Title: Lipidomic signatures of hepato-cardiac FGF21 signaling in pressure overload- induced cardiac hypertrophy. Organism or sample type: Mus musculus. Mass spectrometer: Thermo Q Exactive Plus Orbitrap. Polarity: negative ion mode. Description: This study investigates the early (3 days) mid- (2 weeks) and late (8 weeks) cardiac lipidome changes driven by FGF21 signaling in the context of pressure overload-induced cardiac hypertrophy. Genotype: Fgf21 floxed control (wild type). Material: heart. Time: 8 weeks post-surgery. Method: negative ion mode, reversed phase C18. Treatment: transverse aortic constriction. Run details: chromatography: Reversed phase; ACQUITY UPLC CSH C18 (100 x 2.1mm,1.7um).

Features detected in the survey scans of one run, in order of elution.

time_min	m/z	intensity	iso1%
9.88	230.988	6.7e4	-
9.89	247.824	1.3e5	-
9.89	202.856	1.0e5	-
9.89	274.896	7.7e4	-
9.91	894.625	3.3e5	65
9.91	217.878	2.5e5	-
9.91	359.846	9.8e4	-
9.91	206.972	6.4e4	-
9.92	674.514	2.8e5	46
9.92	212.910	1.2e5	-
9.92	376.836	8.9e4	-
9.92	215.845	7.6e4	-
9.92	190.858	6.3e4	-
9.93	226.909	8.8e4	-
9.93	337.856	6.1e4	-
9.95	804.578	1.6e5	44
9.95	171.884	1.4e5	-
9.95	349.817	8.7e4	-
9.95	182.918	7.5e4	-
9.95	762.546	6.9e4	51
9.96	242.823	3.8e5	-
9.96	258.901	2.8e5	-
9.96	183.916	2.1e5	-
9.96	198.864	2.1e5	-
9.96	216.853	1.7e5	-
9.96	227.907	1.5e5	-
9.96	200.851	1.3e5	-
9.96	247.892	1.0e5	-
9.96	341.885	8.2e4	-
9.96	236.842	8.0e4	-
9.96	298.867	7.7e4	-
9.96	219.875	7.4e4	-
9.98	753.565	1.3e5	-
10.00	906.625	3.5e5	62
10.00	259.901	6.2e4	-
10.02	752.562	2.4e5	-
10.02	819.576	1.3e5	-
10.02	815.602	1.1e5	-
10.03	304.866	1.2e5	-
10.03	925.492	5.9e4	-
10.03	876.487	5.9e4	-
10.05	826.578	8.5e4	59
10.05	302.865	7.9e4	-
10.06	184.863	5.9e4	-
10.07	334.856	3.6e5	-
10.07	333.857	3.2e5	-
10.07	335.857	2.3e5	-
10.07	338.858	2.2e5	-
10.07	622.542	6.6e4	-
10.09	814.598	2.3e5	-
10.09	178.858	1.4e5	-
10.10	840.613	1.4e5	65
10.10	301.867	7.5e4	-
10.10	197.856	6.8e4	-
10.11	206.878	8.0e4	-
10.12	248.826	3.8e5	-
10.12	941.486	2.5e5	67
10.12	860.545	1.1e5	-
10.12	893.485	1.0e5	-
10.12	802.578	6.8e4	-
10.12	474.287	6.1e4	-
10.13	940.487	1.2e5	-
10.13	205.877	1.1e5	-
10.16	892.482	1.8e5	-
10.18	201.879	1.1e5	-
10.19	795.565	3.3e5	-
10.19	730.541	2.0e5	43
10.19	178.858	1.7e5	-
10.19	917.486	8.5e4	73
10.19	866.629	8.1e4	49
10.19	203.877	6.7e4	-
10.20	176.858	1.0e5	-
10.20	339.009	9.2e4	-
10.20	245.004	7.7e4	-
10.20	219.004	7.4e4	-
10.23	818.572	1.8e5	-
10.23	243.953	8.7e4	-
10.23	230.988	6.5e4	-
10.24	332.856	1.9e5	-
10.24	746.551	1.5e5	46
10.27	330.858	3.0e5	-
10.27	183.855	9.9e4	-
10.27	210.848	9.2e4	-
10.27	241.825	7.2e4	-
10.30	898.476	1.2e5	-
10.30	230.988	6.3e4	-
10.30	369.036	6.2e4	-
10.32	726.647	9.2e4	-
10.32	176.858	7.6e4	-
10.33	293.180	6.4e4	-
10.36	899.475	3.0e5	48
10.36	850.471	2.5e5	62
10.36	818.533	8.6e4	63
10.36	369.000	7.4e4	-
10.36	485.025	7.0e4	-
10.38	725.643	1.7e5	-
10.38	932.640	6.8e4	-
10.39	401.006	6.0e4	-
10.40	744.601	6.6e4	-
10.42	158.081	4.3e5	-
10.42	745.612	4.1e5	37
10.42	196.878	6.8e4	-
10.43	762.601	2.9e5	-
10.43	775.514	1.4e5	-
10.43	918.611	1.3e5	-
10.43	744.614	1.2e5	-
10.43	162.887	1.0e5	-
10.43	929.485	6.2e4	-
10.43	295.001	6.1e4	-
10.45	743.597	1.7e5	-
10.45	872.621	6.2e4	-
10.46	924.492	6.3e4	-
10.47	820.620	2.4e5	49
10.47	839.620	2.2e5	63
10.47	917.607	2.1e5	-
10.47	743.611	1.8e5	-
10.47	473.283	1.7e5	-
10.47	763.605	1.6e5	-
10.47	876.487	1.6e5	73
10.47	861.595	1.5e5	-
10.47	844.595	1.2e5	-
10.47	951.560	1.2e5	-
10.47	742.633	1.0e5	-
10.47	827.621	8.9e4	52
10.47	251.140	6.8e4	-
10.48	164.888	1.4e5	-
10.48	756.556	1.3e5	-
10.48	871.617	8.8e4	-
10.49	230.988	6.3e4	-
10.51	843.594	2.9e5	-
10.51	925.491	1.8e5	58
10.51	793.601	1.2e5	-
10.51	807.642	6.6e4	-
10.52	952.560	1.6e5	68
10.52	746.616	1.4e5	-
10.54	702.546	1.1e5	-
10.55	788.561	2.9e5	49
10.55	806.573	1.9e5	50
10.55	802.578	6.5e4	-
10.59	816.614	1.7e5	53
10.61	804.579	9.5e4	-
10.61	212.997	6.6e4	-
10.62	240.825	2.7e5	-
10.63	199.850	3.1e5	-
10.63	201.858	2.5e5	-
10.63	200.850	6.1e4	-
10.63	228.905	6.0e4	-
10.65	244.823	3.0e5	-
10.65	171.884	8.2e4	-
10.66	198.903	1.9e5	-
10.66	216.853	1.1e5	-
10.67	245.895	3.7e5	-
10.67	243.906	1.3e5	-
10.67	217.878	9.9e4	-
10.67	794.573	7.9e4	-
10.67	182.918	7.5e4	-
10.67	245.004	7.3e4	-
10.67	376.836	6.4e4	-
10.67	269.002	5.9e4	-
10.68	243.824	3.1e5	-
10.68	242.823	2.0e5	-
10.68	248.826	1.8e5	-
10.68	333.857	1.7e5	-
10.68	245.824	1.6e5	-
10.68	183.916	1.4e5	-
10.68	330.858	1.4e5	-
10.68	227.907	1.2e5	-
10.68	226.909	1.1e5	-
10.68	338.858	1.0e5	-
10.68	335.857	1.0e5	-
10.68	359.846	1.0e5	-
10.68	247.824	7.0e4	-
10.68	349.817	6.9e4	-
10.68	955.523	6.7e4	61
10.68	166.890	6.2e4	-
10.69	336.856	2.2e5	-
10.69	334.856	1.9e5	-
10.69	332.856	9.4e4	-
10.69	823.583	8.8e4	-
10.74	358.849	6.8e4	-
10.74	633.038	6.2e4	-
10.76	212.997	6.9e4	-
10.76	224.995	6.2e4	-
10.76	641.045	6.1e4	-
10.79	399.010	6.7e4	-
10.79	154.973	6.3e4	-
10.81	729.555	1.1e5	-
10.83	827.473	6.0e4	-
10.85	875.474	1.5e5	-
10.85	224.998	6.5e4	-
10.85	395.016	6.0e4	-
10.86	894.625	7.1e4	62
10.87	900.596	1.2e5	-
10.87	826.471	9.9e4	-
10.88	876.477	8.9e4	-
10.88	575.053	7.3e4	-
10.88	870.624	6.9e4	-
10.88	255.026	6.8e4	-
10.88	589.032	6.5e4	-
10.88	601.031	6.4e4	-
10.89	982.540	1.5e5	46
10.89	212.997	8.5e4	-
10.90	772.588	2.6e5	-
10.90	850.601	1.4e5	-
10.90	746.616	1.4e5	34
10.90	822.581	1.3e5	-
10.90	581.527	1.0e5	-
10.90	769.625	6.2e4	-
10.91	340.860	7.0e4	-
10.91	533.043	6.9e4	-
10.93	980.540	1.5e5	-
10.93	726.646	6.1e4	-
10.93	625.050	6.1e4	-
10.93	577.032	6.0e4	-
10.94	773.591	1.3e5	-
10.94	515.052	6.0e4	-
10.95	161.888	8.4e4	-
10.95	429.037	6.4e4	-
10.96	946.586	1.9e5	-
10.96	836.621	1.0e5	-
10.96	479.034	6.4e4	-
10.97	901.599	7.7e4	-
10.97	347.034	6.0e4	-
10.98	849.599	2.5e5	-
11.00	778.577	3.9e5	48
11.00	981.538	2.4e5	-
11.00	219.004	7.0e4	-
11.01	238.932	7.0e4	-
11.01	235.109	6.7e4	-
11.02	365.025	7.7e4	-
11.05	947.589	1.5e5	-
11.06	342.856	1.2e5	-
11.06	341.858	9.1e4	-
11.06	245.004	7.1e4	-
11.07	435.028	6.1e4	-
11.10	769.560	7.4e4	-
11.11	176.997	6.4e4	-
11.12	593.044	6.7e4	-
11.12	230.988	6.4e4	-
11.14	627.533	2.0e5	40
11.14	768.556	1.7e5	-
11.14	724.520	1.1e5	51
11.18	850.562	1.2e5	50
11.18	845.593	7.0e4	-
11.21	572.433	9.5e4	-
11.22	230.988	7.2e4	-
11.26	359.846	1.2e5	-
11.26	228.905	6.9e4	-
11.29	183.855	6.5e4	-
11.33	909.644	9.0e4	-
11.34	728.562	3.3e5	53
11.34	804.579	6.1e4	-
11.37	860.631	3.1e5	24
11.37	908.641	1.4e5	-
11.38	879.596	6.0e4	-
11.39	802.577	1.6e5	68
11.40	764.561	6.0e4	-
11.45	183.916	2.1e5	-
11.45	358.848	6.6e4	-
11.52	178.858	1.3e5	-
11.52	746.615	6.4e4	-
11.54	226.909	1.2e5	-
11.60	230.988	7.0e4	-
11.61	752.561	2.4e5	-
11.61	800.627	2.4e5	44
11.64	806.572	2.3e5	61
11.64	227.907	1.7e5	-
11.64	653.548	1.6e5	46
11.67	805.646	3.5e5	52
11.67	753.564	1.2e5	-
11.67	750.535	8.4e4	54
11.68	176.887	9.4e4	-
11.71	884.640	1.4e5	-
11.71	746.616	9.0e4	-
11.71	894.487	6.4e4	-
11.72	403.022	6.5e4	-
11.74	335.857	2.5e5	-
11.74	349.817	9.6e4	-
11.74	844.481	8.2e4	64
11.74	892.487	6.8e4	-
11.74	245.004	6.3e4	-
11.74	268.986	6.2e4	-
11.76	178.858	1.4e5	-
11.77	893.486	1.2e5	-
11.77	210.848	8.3e4	-
11.77	176.858	8.1e4	-
11.77	337.856	6.7e4	-
11.77	209.004	6.4e4	-
11.77	239.817	6.4e4	-
11.78	241.825	8.3e4	-
11.78	885.644	7.1e4	-
11.81	330.858	2.9e5	-
11.82	325.181	1.2e5	-
11.82	698.551	7.4e4	-
11.85	178.858	1.4e5	-
11.87	302.865	9.1e4	-
11.88	258.901	3.0e5	-
11.88	176.858	6.6e4	-
11.89	764.561	2.8e5	-
11.90	1381.859	6.3e4	81
11.94	765.565	1.1e5	-
11.95	184.889	4.2e5	-
11.95	175.888	9.0e4	-
11.97	778.577	1.6e5	42
11.97	218.877	1.3e5	-
11.98	176.858	8.0e4	-
12.00	845.668	8.5e4	-
12.04	820.588	1.5e5	57
12.04	790.577	7.9e4	61
12.05	844.664	3.1e5	-
12.06	182.918	8.3e4	-
12.08	966.575	7.1e4	-
12.09	875.688	2.7e5	56
12.09	636.558	6.9e4	47
12.09	931.623	6.9e4	67
12.09	212.997	6.0e4	-
12.10	834.636	8.0e4	-
12.13	857.677	9.8e4	-
12.14	803.581	9.7e4	48
12.19	221.878	1.3e5	-
12.21	157.884	1.8e5	-
12.21	849.671	1.2e5	-
12.22	222.878	3.5e5	-
12.22	178.858	1.3e5	-
12.22	176.858	7.3e4	-
12.22	790.598	6.9e4	-
12.22	180.889	6.4e4	-
12.24	240.911	1.3e5	-
12.24	230.988	6.5e4	-
12.26	820.608	1.2e5	-
12.27	216.853	2.1e5	-
12.27	176.858	7.5e4	-
12.29	202.856	1.3e5	-
12.31	248.826	4.2e5	-
12.31	164.894	4.1e5	-
12.31	161.893	4.0e5	-
12.31	158.892	3.8e5	-
12.31	159.884	3.4e5	-
12.31	158.885	3.2e5	-
12.31	192.890	3.2e5	-
12.31	186.887	3.0e5	-
12.31	155.886	2.7e5	-
12.31	216.879	2.5e5	-
12.31	178.858	1.6e5	-
12.31	218.877	1.4e5	-
12.31	204.878	1.3e5	-
12.31	180.972	9.0e4	-
12.31	197.851	7.6e4	-
12.31	177.908	7.3e4	-
12.31	245.903	7.3e4	-
12.33	224.880	1.6e5	-
12.33	184.863	8.3e4	-
12.35	1186.741	1.3e5	49
12.36	220.877	2.4e5	-
12.36	178.977	7.7e4	-
12.38	200.851	1.8e5	-
12.38	210.848	8.8e4	-
12.40	332.856	2.1e5	-
12.40	1185.737	1.8e5	-
12.40	195.854	7.9e4	-
12.41	825.606	1.3e5	64
12.41	197.856	8.3e4	-
12.43	243.906	2.5e5	-
12.44	796.588	7.1e4	69
12.45	176.858	7.5e4	-
12.46	189.888	2.9e5	-
12.46	740.561	1.4e5	-
12.48	334.856	3.9e5	-
12.48	219.878	2.1e5	-
12.48	869.677	6.1e4	61
12.49	245.824	4.3e5	-
12.49	333.857	3.8e5	-
12.49	245.816	7.9e4	-
12.50	816.614	1.2e5	-
12.53	304.866	1.2e5	-
12.54	830.599	1.0e5	-
12.55	212.910	1.3e5	-
12.56	330.858	3.1e5	-
12.56	847.627	2.4e5	-
12.57	843.594	1.8e5	-
12.59	609.558	1.4e5	-
12.59	950.508	8.0e4	-
12.62	902.502	1.3e5	66
12.62	844.596	9.4e4	-
12.62	298.867	8.2e4	-
12.64	780.583	1.5e5	-
12.64	839.620	1.2e5	61
12.64	176.858	8.3e4	-
12.65	243.953	7.7e4	-
12.66	951.507	2.0e5	56
12.66	215.845	6.7e4	-
12.66	723.536	6.0e4	-
12.68	870.564	7.2e4	-
12.69	338.858	2.3e5	-
12.69	247.824	1.3e5	-
12.69	210.848	8.8e4	-
12.70	259.901	8.1e4	-
12.71	218.877	1.3e5	-
12.71	848.631	8.1e4	-
12.71	212.997	6.3e4	-
